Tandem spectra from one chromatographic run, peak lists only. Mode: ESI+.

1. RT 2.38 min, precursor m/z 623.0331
393.9713 / 34%
475.9920 / 31%
477.9904 / 48%
540.0057 / 85%
558.0156 / 50%
623.0320 / 100%

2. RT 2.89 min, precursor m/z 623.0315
393.9697 / 27%
475.9914 / 27%
477.9897 / 36%
540.0075 / 89%
558.0167 / 38%
623.0319 / 100%

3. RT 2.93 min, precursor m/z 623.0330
393.9702 / 35%
475.9936 / 29%
477.9902 / 37%
540.0078 / 83%
558.0150 / 29%
623.0321 / 100%

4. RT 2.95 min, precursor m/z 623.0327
393.9711 / 31%
475.9941 / 26%
477.9886 / 58%
540.0080 / 78%
558.0173 / 42%
623.0332 / 100%

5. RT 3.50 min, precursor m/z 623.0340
393.9712 / 31%
415.9720 / 25%
455.9876 / 31%
475.9943 / 27%
477.9907 / 37%
540.0058 / 100%
558.0164 / 32%
623.0334 / 92%

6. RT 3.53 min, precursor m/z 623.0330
393.9718 / 26%
475.9933 / 27%
477.9895 / 34%
540.0059 / 71%
558.0171 / 33%
623.0331 / 100%

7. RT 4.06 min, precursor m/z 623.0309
393.9687 / 41%
455.9870 / 37%
475.9938 / 37%
477.9885 / 36%
540.0059 / 84%
558.0157 / 40%
623.0311 / 100%

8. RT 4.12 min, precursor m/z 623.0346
477.9889 / 42%
540.0055 / 85%
558.0166 / 29%
623.0312 / 100%

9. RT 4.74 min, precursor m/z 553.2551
160.0767 / 5%
187.0871 / 6%
507.2498 / 6%
553.2542 / 100%

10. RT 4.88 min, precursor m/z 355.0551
91.0543 / 5%
103.0535 / 2%
107.0490 / 16%
108.0528 / 10%
119.0490 / 4%
120.0570 / 55%
121.0616 / 19%
122.0675 / 5%
133.0521 / 3%
134.0578 / 4%
135.0650 / 2%
136.0745 / 9%
137.0789 / 2%
146.0602 / 39%
147.0641 / 38%
148.0716 / 8%
149.0784 / 4%
159.0676 / 5%
160.0719 / 6%
161.0770 / 2%
186.9574 / 20%
187.9607 / 12%
198.9753 / 4%
199.9767 / 3%
200.9733 / 45%
201.9764 / 9%
225.9684 / 16%
226.9721 / 12%
227.9812 / 3%
237.0865 / 5%
334.0263 / 15%
335.0297 / 100%
336.0405 / 50%
337.0443 / 8%
353.0400 / 12%

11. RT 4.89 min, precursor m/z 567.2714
160.0766 / 5%
507.2489 / 8%
523.2445 / 8%
567.2704 / 100%

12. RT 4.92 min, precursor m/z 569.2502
305.0915 / 2%
507.2489 / 3%
523.2449 / 10%
524.2485 / 4%
567.2709 / 29%
569.2497 / 100%

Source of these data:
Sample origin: Dendrilla (sponge)
Setting: Solomon Islands
Method: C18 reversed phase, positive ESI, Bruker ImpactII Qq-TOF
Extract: dichloromethane-methanol (1:1)
Material: frozen sponge tissue
Data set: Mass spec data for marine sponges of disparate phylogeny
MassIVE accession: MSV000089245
